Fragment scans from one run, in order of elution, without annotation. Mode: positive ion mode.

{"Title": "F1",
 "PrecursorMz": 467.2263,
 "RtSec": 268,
 "MZ": [111.077,121.097,125.100,149.056,188.133,246.144,250.160,333.202,349.088,370.182,375.175,407.209,421.281,451.303,464.303,465.313,465.354,467.225],
 "I": [7.6,7.6,8.3,8.5,7.4,7.8,7.6,10.5,8.5,8.1,8.5,26.6,8.1,8.3,9.6,25.7,11.0,100.0]}

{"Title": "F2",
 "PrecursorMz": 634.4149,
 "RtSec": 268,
 "MZ": [89.055,124.078,133.084,142.082,154.085,155.101,177.115,293.209,365.137,366.138,367.133,424.346,454.354,455.355,472.368,631.412,632.372,632.875],
 "I": [4.0,5.2,6.5,3.8,6.3,4.4,3.4,6.1,100.0,24.3,4.4,6.7,34.6,11.8,4.1,3.6,12.5,9.1]}

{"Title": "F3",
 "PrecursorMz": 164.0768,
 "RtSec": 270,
 "MZ": [105.029,106.033,162.073,164.077],
 "I": [100.0,10.4,1.1,26.1]}

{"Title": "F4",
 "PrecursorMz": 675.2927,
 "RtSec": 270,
 "MZ": [89.057,124.076,133.083,177.110,333.147,334.148,335.147,337.105,338.108,365.137,366.140,367.145],
 "I": [1.6,1.1,2.3,1.3,12.2,3.2,1.0,14.7,1.7,100.0,23.4,1.6]}

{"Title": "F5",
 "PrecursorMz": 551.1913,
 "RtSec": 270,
 "MZ": [87.039,105.028,147.113,149.056,150.063,177.114,193.083,194.090,223.174,293.136,333.207,341.105,385.130,493.244,548.308,548.367,549.293,549.355],
 "I": [3.1,11.0,2.8,100.0,11.8,7.0,30.2,6.2,3.0,3.1,3.2,5.0,3.5,3.0,4.1,18.3,4.6,20.6]}

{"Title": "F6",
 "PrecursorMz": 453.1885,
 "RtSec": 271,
 "MZ": [89.054,99.079,133.083,143.033,145.119,207.140,225.002,225.163,299.201,317.189,397.284,419.302,435.295,450.290,451.191,451.264,451.298,453.188],
 "I": [2.3,2.1,2.2,1.9,2.4,1.5,1.5,1.4,1.7,2.3,2.1,1.6,1.6,1.6,1.4,1.5,3.0,100.0]}

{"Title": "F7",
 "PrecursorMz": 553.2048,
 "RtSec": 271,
 "MZ": [89.055,117.088,133.081,149.056,161.133,193.084,194.090,293.209,333.094,550.058,550.322,550.410,550.966,551.323,551.391,551.569,551.650,553.204],
 "I": [2.9,1.4,2.1,4.8,1.3,2.4,1.4,1.6,8.2,1.7,2.0,1.3,2.1,11.4,1.8,9.9,4.0,100.0]}

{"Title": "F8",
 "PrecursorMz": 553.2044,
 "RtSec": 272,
 "MZ": [89.055,133.083,144.074,149.058,155.098,165.090,177.105,199.124,333.094,431.172,537.342,550.056,550.327,551.253,551.321,551.568,551.656,553.206],
 "I": [2.0,3.6,1.3,2.3,1.1,1.1,1.1,1.8,2.4,1.9,1.1,1.6,1.7,1.3,19.6,5.4,7.1,100.0]}

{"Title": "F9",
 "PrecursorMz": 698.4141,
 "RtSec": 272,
 "MZ": [89.057,124.077,127.144,133.083,166.088,177.111,221.137,232.125,247.208,254.142,311.198,333.226,363.178,495.254,696.071,696.417,696.758,698.409],
 "I": [3.4,3.5,2.9,8.2,7.2,9.7,3.9,2.7,2.4,3.6,3.1,2.3,2.4,2.6,5.5,15.3,15.4,100.0]}

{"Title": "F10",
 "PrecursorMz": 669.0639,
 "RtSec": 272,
 "MZ": [85.096,87.039,89.055,102.063,133.084,166.089,177.113,188.101,221.142,232.127,291.236,355.229,407.202,495.257,666.720,667.059,667.404,669.059],
 "I": [4.2,3.4,6.2,3.0,13.2,4.9,6.7,2.9,3.3,3.7,3.8,3.0,3.7,2.9,7.6,13.1,14.4,100.0]}

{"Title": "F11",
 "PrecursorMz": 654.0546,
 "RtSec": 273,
 "MZ": [89.056,102.064,124.079,133.083,144.076,166.089,177.111,221.139,232.130,247.205,289.191,311.202,366.138,451.230,646.730,652.045,652.385,654.049],
 "I": [8.5,2.8,4.0,11.1,4.7,3.6,8.8,2.8,3.3,3.4,3.2,4.7,2.8,3.1,3.0,9.0,17.8,100.0]}

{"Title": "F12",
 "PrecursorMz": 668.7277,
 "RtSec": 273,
 "MZ": [87.039,89.055,133.083,144.074,146.091,155.095,177.111,188.102,193.117,221.138,232.132,254.141,291.237,311.202,365.138,666.721,667.071,668.726],
 "I": [6.3,7.8,12.3,4.6,5.2,3.3,10.3,6.3,3.1,4.1,4.0,5.7,3.2,3.8,3.7,11.6,18.0,100.0]}

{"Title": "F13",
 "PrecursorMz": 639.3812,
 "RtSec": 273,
 "MZ": [85.096,89.055,133.083,144.075,163.074,166.089,177.111,188.103,221.137,247.202,291.233,311.203,365.137,451.234,636.438,637.366,637.713,639.375],
 "I": [3.7,9.6,17.0,5.7,5.4,4.3,14.5,3.8,7.5,4.1,5.0,4.4,7.4,5.5,6.6,11.1,15.9,100.0]}

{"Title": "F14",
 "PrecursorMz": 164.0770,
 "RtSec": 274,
 "MZ": [91.051,105.030,106.033,164.077],
 "I": [1.0,100.0,9.6,30.3]}

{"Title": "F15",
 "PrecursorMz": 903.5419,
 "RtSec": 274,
 "MZ": [87.039,89.055,131.067,133.083,177.109,188.103,221.137,247.205,265.167,291.230,870.533,871.034,871.536,899.587,900.530,901.057,901.560,903.537],
 "I": [1.0,2.0,0.9,3.7,1.7,1.1,1.2,1.3,1.3,1.4,1.0,1.4,0.9,1.4,2.1,13.4,12.5,100.0]}

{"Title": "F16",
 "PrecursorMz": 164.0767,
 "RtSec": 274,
 "MZ": [105.029,106.033,164.077],
 "I": [100.0,8.8,32.3]}

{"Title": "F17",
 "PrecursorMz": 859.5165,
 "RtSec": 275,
 "MZ": [89.055,133.083,146.093,177.111,210.117,221.136,243.148,247.203,291.234,311.206,826.519,827.013,827.515,849.026,856.501,857.032,857.535,859.512],
 "I": [1.5,3.8,1.1,3.5,1.4,1.8,1.1,1.2,2.0,1.0,1.3,1.5,1.3,1.3,3.0,16.1,15.7,100.0]}

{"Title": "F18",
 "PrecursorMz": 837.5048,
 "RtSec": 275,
 "MZ": [89.055,133.083,144.075,155.096,166.089,177.110,188.103,199.124,221.137,247.205,265.168,291.232,804.487,804.996,834.492,835.018,835.522,837.499],
 "I": [2.1,5.4,1.1,0.9,1.2,4.3,1.0,1.4,2.8,2.9,1.6,3.0,1.0,1.3,3.7,13.3,10.6,100.0]}

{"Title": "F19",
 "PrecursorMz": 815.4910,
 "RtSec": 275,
 "MZ": [87.039,89.056,133.083,166.089,177.111,199.123,210.119,221.139,243.152,247.206,265.164,291.233,335.259,782.988,812.475,813.006,813.507,815.487],
 "I": [1.8,3.3,8.5,1.4,5.2,2.2,1.7,3.6,1.5,1.9,1.7,3.3,1.4,2.4,4.5,14.3,13.3,100.0]}

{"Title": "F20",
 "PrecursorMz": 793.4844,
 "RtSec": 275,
 "MZ": [87.039,89.055,131.069,133.083,144.076,155.096,177.111,221.139,243.151,247.205,265.165,291.230,292.235,451.230,790.466,790.993,791.497,793.474],
 "I": [1.2,4.8,1.4,8.1,1.6,1.6,6.2,3.6,1.5,3.4,2.2,3.1,1.5,1.4,5.1,13.0,10.0,100.0]}

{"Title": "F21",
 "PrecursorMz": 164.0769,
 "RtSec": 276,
 "MZ": [91.050,105.029,106.033,164.077],
 "I": [1.4,100.0,11.5,32.2]}

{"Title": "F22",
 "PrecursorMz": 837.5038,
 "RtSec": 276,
 "MZ": [89.056,131.067,133.082,155.098,175.092,177.109,199.126,221.137,243.153,247.205,265.166,291.230,804.495,805.003,834.489,835.017,835.523,837.499],
 "I": [2.4,1.6,7.9,1.6,1.4,5.1,1.6,3.0,2.2,2.3,2.3,3.1,2.6,3.1,5.3,20.8,13.3,100.0]}

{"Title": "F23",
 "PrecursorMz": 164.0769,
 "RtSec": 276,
 "MZ": [105.030,106.033,164.077],
 "I": [100.0,11.0,37.3]}

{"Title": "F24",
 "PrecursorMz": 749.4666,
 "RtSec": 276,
 "MZ": [87.039,89.055,124.078,131.068,133.083,146.092,155.097,175.093,177.112,199.126,221.137,243.152,247.206,265.164,291.231,746.442,746.966,747.468],
 "I": [16.0,44.5,12.9,14.3,95.4,15.8,17.2,13.1,69.4,19.7,48.9,24.4,16.3,26.8,42.3,38.8,100.0,85.3]}

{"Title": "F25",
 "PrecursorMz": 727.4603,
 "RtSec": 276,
 "MZ": [87.039,89.055,124.078,131.067,133.083,155.097,165.089,177.111,199.124,221.138,243.151,247.205,265.165,291.233,724.429,724.950,725.456,725.958],
 "I": [20.4,51.3,18.8,15.7,100.0,35.4,17.2,72.5,24.0,45.5,26.5,23.6,36.5,43.4,26.0,80.4,50.4,23.2]}

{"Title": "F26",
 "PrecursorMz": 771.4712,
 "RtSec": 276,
 "MZ": [87.040,89.056,124.079,131.067,133.083,155.097,166.089,177.110,199.124,221.139,243.151,247.206,291.232,738.456,768.453,768.980,769.480,771.462],
 "I": [2.7,5.4,2.2,2.1,12.7,2.3,2.2,7.3,2.4,3.2,2.3,3.2,5.5,2.6,5.7,13.0,12.0,100.0]}

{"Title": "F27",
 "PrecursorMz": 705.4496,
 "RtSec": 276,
 "MZ": [89.055,133.083,163.074,177.111,199.125,221.138,291.232,365.137,366.140,367.143,702.937,703.443],
 "I": [1.3,2.9,1.3,2.4,1.0,1.2,1.2,100.0,19.6,1.8,1.3,1.1]}

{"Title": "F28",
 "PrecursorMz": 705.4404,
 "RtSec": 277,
 "MZ": [89.055,133.083,155.097,165.088,175.095,177.112,199.124,221.138,243.152,247.205,265.165,291.231,365.137,366.140,367.142,702.414,702.941,703.444],
 "I": [3.8,6.8,1.7,1.2,1.2,6.3,2.7,4.7,3.0,1.6,2.3,3.0,100.0,18.8,1.6,2.3,7.5,5.5]}

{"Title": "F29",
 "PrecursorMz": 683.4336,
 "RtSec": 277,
 "MZ": [87.039,89.055,121.062,124.078,133.083,155.097,165.088,175.095,177.111,199.125,221.138,243.151,247.206,265.164,291.232,680.400,680.927,681.430],
 "I": [14.6,56.5,14.5,14.5,100.0,32.0,19.2,14.6,81.4,44.6,56.1,33.1,23.7,20.9,41.4,30.5,63.2,44.7]}

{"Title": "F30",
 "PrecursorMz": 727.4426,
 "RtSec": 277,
 "MZ": [89.055,133.083,144.075,155.096,165.090,177.111,199.123,210.117,221.139,243.151,247.205,265.165,291.231,694.931,724.425,724.956,725.458,727.434],
 "I": [6.0,8.3,1.5,1.7,1.3,8.0,1.7,1.5,4.3,2.1,2.3,1.8,4.0,1.6,3.3,10.3,9.5,100.0]}

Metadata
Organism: Homo sapiens
Instrument: maXis
Sample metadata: clinical group: healthy; material: skin
Data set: DrugMetabolism
Tags: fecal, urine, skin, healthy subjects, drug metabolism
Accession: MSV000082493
